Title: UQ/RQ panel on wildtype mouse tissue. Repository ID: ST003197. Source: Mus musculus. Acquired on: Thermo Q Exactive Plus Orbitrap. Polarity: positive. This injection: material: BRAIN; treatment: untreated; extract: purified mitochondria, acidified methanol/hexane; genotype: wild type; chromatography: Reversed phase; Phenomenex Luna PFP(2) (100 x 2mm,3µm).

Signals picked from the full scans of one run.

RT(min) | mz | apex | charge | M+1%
4.45 | 616.462 | 4.2e4 | - | -
4.46 | 711.444 | 1.3e5 | - | -
4.46 | 752.507 | 1.0e5 | - | -
4.46 | 621.449 | 6.5e4 | - | -
4.46 | 633.647 | 5.2e4 | - | -
4.46 | 931.680 | 4.8e4 | - | -
4.46 | 983.746 | 3.2e4 | - | -
4.46 | 801.101 | 2.8e4 | - | -
4.47 | 665.461 | 9.2e4 | - | -
4.47 | 671.384 | 9.0e4 | - | -
4.47 | 887.657 | 5.6e4 | - | -
4.47 | 923.191 | 3.4e4 | - | -
4.47 | 818.475 | 2.8e4 | - | -
4.48 | 678.592 | 6.5e4 | - | -
4.49 | 608.571 | 1.3e5 | - | -
4.49 | 714.565 | 9.7e4 | 1 | 51
4.49 | 850.261 | 7.5e4 | - | -
4.49 | 974.731 | 7.1e4 | - | -
4.49 | 861.637 | 6.0e4 | - | -
4.49 | 737.629 | 5.4e4 | - | -
4.49 | 695.612 | 5.0e4 | - | -
4.49 | 882.735 | 4.9e4 | - | -
4.50 | 742.577 | 1.3e5 | 1 | 57
4.50 | 748.611 | 9.5e4 | - | -
4.50 | 646.517 | 4.9e4 | - | -
4.50 | 713.441 | 1.2e5 | - | -
4.50 | 832.242 | 1.1e5 | - | -
4.50 | 978.765 | 8.7e4 | - | -
4.50 | 600.614 | 8.3e4 | - | -
4.50 | 693.460 | 6.6e4 | - | -
4.50 | 601.614 | 5.9e4 | - | -
4.52 | 769.661 | 1.3e5 | - | -
4.52 | 772.621 | 1.2e5 | - | -
4.52 | 842.134 | 1.2e5 | - | -
4.52 | 639.383 | 1.0e5 | - | -
4.52 | 764.526 | 1.4e5 | - | -
4.52 | 910.580 | 1.3e5 | - | -
4.52 | 771.581 | 1.3e5 | - | -
4.52 | 836.129 | 1.3e5 | - | -
4.52 | 660.633 | 1.2e5 | - | -
